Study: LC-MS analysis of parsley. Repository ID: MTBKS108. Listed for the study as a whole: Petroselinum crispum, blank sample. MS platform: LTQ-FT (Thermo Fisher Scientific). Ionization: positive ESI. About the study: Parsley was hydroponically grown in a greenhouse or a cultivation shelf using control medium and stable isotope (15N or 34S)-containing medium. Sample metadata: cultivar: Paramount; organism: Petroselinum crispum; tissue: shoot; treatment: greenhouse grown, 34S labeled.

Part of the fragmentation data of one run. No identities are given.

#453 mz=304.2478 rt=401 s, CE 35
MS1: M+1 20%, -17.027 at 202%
262.810 = 100
286.936 = 74
286.022 = 49
280.919 = 25
259.015 = 20
263.968 = 17
258.092 = 15
198.791 = 6
226.947 = 5
269.012 = 5
275.784 = 4
240.181 = 4
245.006 = 4
237.024 = 4
203.070 = 3
200.839 = 3
248.097 = 3
213.988 = 3
242.275 = 2
241.180 = 2
177.202 = 2
244.149 = 2
249.047 = 2

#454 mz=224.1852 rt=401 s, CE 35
182.877 = 100
207.055 = 72
206.045 = 10
208.136 = 6
178.042 = 5
200.934 = 5
196.011 = 3
203.760 = 2
165.007 = 2

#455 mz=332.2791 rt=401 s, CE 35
313.742 = 100
290.945 = 64
287.143 = 49
254.140 = 38
289.197 = 38
269.144 = 33
272.991 = 28
255.112 = 19
308.791 = 19
322.332 = 17
287.965 = 15
134.171 = 14
226.968 = 13
241.862 = 12
176.980 = 12
251.100 = 11
291.926 = 9
228.078 = 7
218.035 = 7
290.191 = 7
320.106 = 6
301.994 = 6
253.141 = 6
166.911 = 6
188.017 = 5
214.907 = 5
205.034 = 5
122.973 = 5

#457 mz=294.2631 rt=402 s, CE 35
249.090 = 100
252.998 = 4
275.992 = 4

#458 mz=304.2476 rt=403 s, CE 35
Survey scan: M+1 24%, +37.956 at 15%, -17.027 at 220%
262.878 = 100
263.854 = 28
287.191 = 23
258.913 = 17
280.837 = 14
198.988 = 9
257.822 = 5
244.976 = 4
214.091 = 4
235.113 = 4
202.988 = 4
227.103 = 3
159.151 = 3
224.269 = 3
275.923 = 3
268.023 = 3
274.039 = 3
240.799 = 3
184.903 = 2
136.044 = 2

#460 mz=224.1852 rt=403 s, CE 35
182.893 = 100
206.961 = 76
208.057 = 7
177.960 = 5
200.914 = 5
179.942 = 3

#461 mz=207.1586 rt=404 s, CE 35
151.006 = 100
133.051 = 50
188.963 = 47
145.073 = 33
89.001 = 18
146.911 = 8
178.937 = 7
128.961 = 7
160.921 = 6
176.168 = 5
123.051 = 3
165.997 = 3
149.121 = 3
177.109 = 3
186.083 = 2
191.848 = 2

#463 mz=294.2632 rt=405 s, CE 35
249.031 = 100
276.041 = 5
253.006 = 3

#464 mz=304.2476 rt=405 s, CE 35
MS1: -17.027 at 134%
286.805 = 100
262.858 = 96
286.007 = 26
263.824 = 22
258.812 = 21
280.714 = 14
257.951 = 14
281.794 = 9
199.136 = 8
276.123 = 6
240.970 = 5
276.908 = 4
218.951 = 4
203.128 = 3
153.162 = 2
230.048 = 2
194.161 = 2
136.970 = 2
274.090 = 2
113.027 = 2
224.759 = 2

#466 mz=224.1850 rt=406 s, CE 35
182.894 = 100
206.976 = 69
200.883 = 9
208.082 = 9
177.951 = 5
165.042 = 2
179.994 = 2

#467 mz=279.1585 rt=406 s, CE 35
204.874 = 100
261.188 = 27
148.984 = 19
166.915 = 11
200.976 = 6
233.231 = 6
204.242 = 5
251.099 = 5
243.169 = 5
173.054 = 4
234.794 = 3
132.097 = 3
195.148 = 3
202.946 = 3
262.138 = 3
175.072 = 2
121.044 = 2
151.147 = 2

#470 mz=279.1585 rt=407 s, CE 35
149.008 = 100
261.093 = 49
233.063 = 29
167.025 = 24
250.909 = 15
237.941 = 13
234.955 = 11
221.176 = 8
206.986 = 7
203.089 = 6
251.726 = 6
223.175 = 6
154.987 = 6
242.733 = 6
233.953 = 5
108.878 = 5
177.045 = 4
169.170 = 4
237.211 = 4
266.315 = 3
95.072 = 3
126.896 = 3
220.146 = 3
99.124 = 2
183.037 = 2
255.804 = 2
262.218 = 2
235.770 = 2

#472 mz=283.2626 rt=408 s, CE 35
265.230 = 100
247.293 = 42
237.061 = 35
133.047 = 21
176.890 = 20
213.044 = 17
135.039 = 16
266.990 = 16
108.917 = 15
94.940 = 14
149.154 = 13
136.991 = 13
241.048 = 11
241.928 = 9
123.005 = 9
268.741 = 8
255.036 = 8
107.129 = 7
97.068 = 6
171.153 = 6
205.249 = 5
121.021 = 5
227.244 = 5
259.806 = 4
151.116 = 4
266.270 = 4
165.118 = 4
183.217 = 4

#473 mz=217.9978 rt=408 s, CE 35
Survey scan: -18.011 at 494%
200.006 = 100
176.972 = 77
202.078 = 62
171.868 = 61
202.999 = 19
174.006 = 17
190.034 = 12
199.243 = 12
201.029 = 12
173.015 = 11
175.934 = 11
146.928 = 9
189.178 = 6
133.069 = 6
155.176 = 5
194.905 = 5
175.208 = 4
97.933 = 4
156.166 = 4
139.066 = 3
158.921 = 3
112.033 = 3
186.196 = 2
143.132 = 2
145.036 = 2

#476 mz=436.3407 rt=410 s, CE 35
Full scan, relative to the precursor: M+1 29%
392.045 = 100
391.232 = 40
419.064 = 11
395.749 = 6
381.106 = 4
420.071 = 2
261.244 = 2
409.678 = 2
387.901 = 2

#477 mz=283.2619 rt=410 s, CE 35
265.243 = 100
247.303 = 37
237.046 = 32
241.999 = 28
177.032 = 25
149.016 = 16
94.951 = 16
108.951 = 15
133.007 = 14
135.022 = 12
213.151 = 11
88.906 = 10
241.092 = 9
162.954 = 8
137.019 = 7
227.023 = 6
151.030 = 6
123.011 = 5
195.126 = 5
97.057 = 5
121.074 = 5
199.168 = 5
128.960 = 4
165.182 = 4
267.245 = 4
92.892 = 4
239.841 = 4
225.058 = 3

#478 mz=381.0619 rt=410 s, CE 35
363.000 = 100
335.304 = 46
209.248 = 22
365.949 = 16
337.243 = 16
340.412 = 14
353.261 = 13
364.235 = 12
345.243 = 12
227.257 = 11
321.975 = 11
265.048 = 10
272.988 = 8

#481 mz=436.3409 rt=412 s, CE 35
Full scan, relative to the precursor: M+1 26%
391.978 = 100
390.950 = 27
395.720 = 5
283.132 = 4
419.310 = 3
150.108 = 3
416.434 = 3
148.941 = 2
355.227 = 2

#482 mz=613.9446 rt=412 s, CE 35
358.019 = 100
283.099 = 70
597.251 = 40
595.977 = 29
357.118 = 24
282.278 = 22
284.134 = 20
540.293 = 18
572.824 = 17

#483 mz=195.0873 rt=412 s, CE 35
137.947 = 100
176.983 = 17
89.042 = 9
133.009 = 9
167.039 = 4
151.085 = 4
162.905 = 3
152.978 = 2

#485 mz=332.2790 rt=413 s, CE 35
313.923 = 100
291.100 = 36
314.825 = 18
313.201 = 18
268.931 = 18
273.220 = 15
286.890 = 9
295.943 = 9
264.136 = 9
255.915 = 8
308.826 = 6
270.091 = 6
244.882 = 5
252.998 = 4
289.172 = 4
229.810 = 4
304.935 = 4
254.757 = 3
291.950 = 3
285.880 = 3
198.967 = 3
197.007 = 3
317.013 = 3
116.873 = 3
227.040 = 3
242.177 = 2

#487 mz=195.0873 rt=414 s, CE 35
138.033 = 100
176.998 = 15
133.060 = 9
88.974 = 8
151.061 = 4
166.991 = 3
110.061 = 3
149.036 = 2
162.951 = 2

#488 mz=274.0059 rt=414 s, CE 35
256.075 = 100
232.781 = 60
228.042 = 41
229.186 = 30
149.032 = 26
246.116 = 21
254.017 = 17
230.283 = 11
246.741 = 10
196.109 = 10
205.084 = 9
163.845 = 8
150.156 = 8
250.839 = 7
172.053 = 5
138.914 = 5
257.193 = 5
150.993 = 5
159.140 = 5
121.079 = 4
220.170 = 4
193.889 = 4
134.096 = 4
189.162 = 4
247.930 = 4
135.964 = 4
186.955 = 4
218.208 = 4

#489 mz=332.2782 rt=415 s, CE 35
313.925 = 100
290.854 = 28
287.213 = 19
269.037 = 13
314.831 = 12
273.162 = 9
155.087 = 7
286.164 = 7
204.079 = 6
160.104 = 6
141.049 = 5
317.946 = 4
273.863 = 4
233.748 = 4
208.908 = 4
253.099 = 3
270.271 = 3
257.057 = 3
288.200 = 3
197.985 = 2
177.997 = 2
255.318 = 2

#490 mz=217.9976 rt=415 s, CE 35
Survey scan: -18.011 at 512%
199.799 = 100
176.933 = 99
202.012 = 47
171.935 = 39
203.094 = 27
200.940 = 15
173.003 = 14
174.018 = 13
190.122 = 11
175.076 = 7
154.982 = 6
147.978 = 4
194.887 = 4
188.073 = 4
161.143 = 3
157.099 = 3
105.130 = 3
110.985 = 3
129.060 = 3
181.955 = 3
98.117 = 2
162.034 = 2
167.206 = 2
145.109 = 2

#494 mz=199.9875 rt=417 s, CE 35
158.910 = 100
182.062 = 3

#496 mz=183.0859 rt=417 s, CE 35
141.856 = 100
165.036 = 17
147.014 = 9

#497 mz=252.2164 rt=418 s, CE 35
207.083 = 100
210.830 = 23
234.040 = 20
223.909 = 9
234.955 = 5
150.911 = 4
228.931 = 3
171.937 = 2
196.095 = 2
176.038 = 2
173.998 = 2

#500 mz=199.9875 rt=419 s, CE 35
158.838 = 100
181.987 = 4

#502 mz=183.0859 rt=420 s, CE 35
141.858 = 100
164.916 = 16
146.953 = 9

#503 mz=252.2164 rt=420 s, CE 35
207.042 = 100
210.875 = 34
233.944 = 22
151.016 = 5
235.024 = 5
224.223 = 4
228.908 = 2
209.118 = 2
117.888 = 2
191.140 = 2

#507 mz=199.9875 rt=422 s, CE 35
158.821 = 100

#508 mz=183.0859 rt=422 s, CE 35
141.961 = 100
164.948 = 17
147.034 = 9

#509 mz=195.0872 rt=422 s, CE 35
137.973 = 100
177.034 = 19
133.040 = 11
88.931 = 9
151.089 = 4
167.032 = 4
163.106 = 3
110.048 = 2
106.881 = 2

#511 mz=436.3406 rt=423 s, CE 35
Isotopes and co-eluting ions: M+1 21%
391.051 = 100
390.350 = 12
149.036 = 4

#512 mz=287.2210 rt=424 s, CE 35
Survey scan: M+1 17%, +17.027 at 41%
203.051 = 100
268.951 = 67
174.904 = 29
245.901 = 21
199.116 = 21
224.950 = 18
222.944 = 18
227.069 = 13
207.156 = 12
241.101 = 10
213.201 = 10
246.905 = 9
201.960 = 8
228.970 = 8
250.966 = 8
111.029 = 7
214.953 = 7
243.118 = 6
192.862 = 5
157.124 = 5
122.988 = 5
186.982 = 4
269.993 = 4
161.010 = 4
164.961 = 4
228.131 = 3
274.069 = 3
211.899 = 3

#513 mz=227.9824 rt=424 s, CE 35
186.953 = 100
210.130 = 6
209.158 = 5
211.098 = 3

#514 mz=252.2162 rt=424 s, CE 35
207.081 = 100
211.021 = 15
233.984 = 15
151.064 = 9
235.045 = 5
224.114 = 2
173.995 = 2
216.006 = 2
196.226 = 2

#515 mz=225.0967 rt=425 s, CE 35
207.040 = 100
184.012 = 75
209.088 = 31
197.058 = 31
105.025 = 27
208.079 = 26
179.006 = 18
182.969 = 14
164.951 = 9
136.934 = 7
188.959 = 6
181.085 = 6
147.098 = 5
163.003 = 4
167.041 = 4
126.983 = 3
109.048 = 3
203.812 = 3
85.915 = 2
132.966 = 2

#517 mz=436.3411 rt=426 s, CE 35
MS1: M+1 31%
391.045 = 100
390.354 = 9
149.043 = 5

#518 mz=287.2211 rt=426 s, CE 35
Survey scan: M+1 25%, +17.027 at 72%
269.146 = 100
203.056 = 89
224.994 = 42
174.956 = 31
246.040 = 25
240.919 = 22
171.093 = 17
188.958 = 14
199.137 = 14
124.928 = 14
259.284 = 13
219.051 = 12
202.126 = 12
201.146 = 10
270.041 = 9
227.168 = 9
209.050 = 9
263.931 = 8
243.042 = 8
197.090 = 8
247.041 = 8
223.136 = 8
177.157 = 7
155.014 = 7
251.098 = 7
112.884 = 6
264.851 = 6
271.149 = 6

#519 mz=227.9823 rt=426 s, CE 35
186.910 = 100
210.056 = 4
209.112 = 4

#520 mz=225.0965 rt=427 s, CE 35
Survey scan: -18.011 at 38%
206.997 = 100
183.998 = 76
208.021 = 26
209.062 = 22
147.038 = 22
104.989 = 12
182.911 = 12
178.950 = 11
164.979 = 11
197.049 = 11
189.124 = 11
210.212 = 9
151.169 = 5
95.002 = 4
109.010 = 4
163.154 = 4
167.125 = 4
169.055 = 4
181.061 = 4
125.019 = 3
202.033 = 3
99.995 = 3
211.057 = 2
123.126 = 2
126.974 = 2

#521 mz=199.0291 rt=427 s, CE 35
96.966 = 100
82.998 = 89
157.969 = 74
94.903 = 66
121.005 = 62
111.042 = 62
81.008 = 60
107.039 = 57
92.973 = 51
181.109 = 44
68.955 = 43
99.892 = 43
85.990 = 28
128.012 = 27
114.031 = 26
163.019 = 24
78.983 = 24
66.913 = 19
124.989 = 18
109.084 = 17
135.022 = 16
83.935 = 16
142.106 = 15
71.972 = 15
180.089 = 14
95.910 = 13
71.078 = 12
153.116 = 12

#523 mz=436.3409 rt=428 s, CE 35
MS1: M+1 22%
391.101 = 100
390.392 = 17
148.994 = 2

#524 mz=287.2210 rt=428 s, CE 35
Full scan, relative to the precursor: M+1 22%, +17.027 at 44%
202.921 = 100
269.192 = 50
225.067 = 23
124.937 = 13
223.075 = 11
174.915 = 11
245.915 = 8
268.248 = 7
240.968 = 7
229.245 = 5
162.962 = 5
245.037 = 5
243.077 = 5
199.117 = 5
186.854 = 5
227.189 = 4
188.908 = 4
110.926 = 4
258.294 = 4
270.144 = 4
161.105 = 3
172.939 = 3
212.987 = 3
190.994 = 3
211.055 = 2
226.016 = 2
144.099 = 2
176.946 = 2

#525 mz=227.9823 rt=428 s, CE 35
186.968 = 100
210.090 = 6
209.104 = 4

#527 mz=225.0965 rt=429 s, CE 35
183.860 = 100
206.970 = 97
189.070 = 32
208.146 = 26
183.004 = 20
104.989 = 19
208.992 = 17
147.018 = 16
197.060 = 15
162.964 = 10
164.951 = 9
167.054 = 9
151.187 = 7
201.826 = 6
205.180 = 6
123.042 = 6
169.012 = 6
118.955 = 5
137.172 = 5
213.801 = 4
109.008 = 3
80.891 = 3
203.886 = 3
211.167 = 3
99.908 = 3
112.964 = 2
160.931 = 2
133.141 = 2

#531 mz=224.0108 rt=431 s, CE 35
182.888 = 100
207.068 = 34
208.076 = 16
206.085 = 9
200.774 = 6
178.013 = 6
205.226 = 3
164.933 = 3

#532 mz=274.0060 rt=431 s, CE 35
255.939 = 100
228.188 = 61
232.846 = 44
204.252 = 39
228.886 = 38
258.017 = 31
230.005 = 28
256.999 = 28
203.010 = 26
254.900 = 26
264.816 = 20
261.313 = 20
246.233 = 19
95.015 = 16
188.955 = 16
206.241 = 13
247.257 = 12
168.146 = 11
211.218 = 11
217.848 = 10
155.986 = 10
177.081 = 9
226.107 = 8
174.009 = 8
214.991 = 7
195.134 = 7
175.850 = 7
205.257 = 6

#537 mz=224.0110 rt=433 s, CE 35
182.940 = 100
207.080 = 41
206.044 = 9
200.894 = 8
208.006 = 8
178.067 = 5
153.000 = 3
204.046 = 3
164.875 = 3
164.093 = 2
205.103 = 2
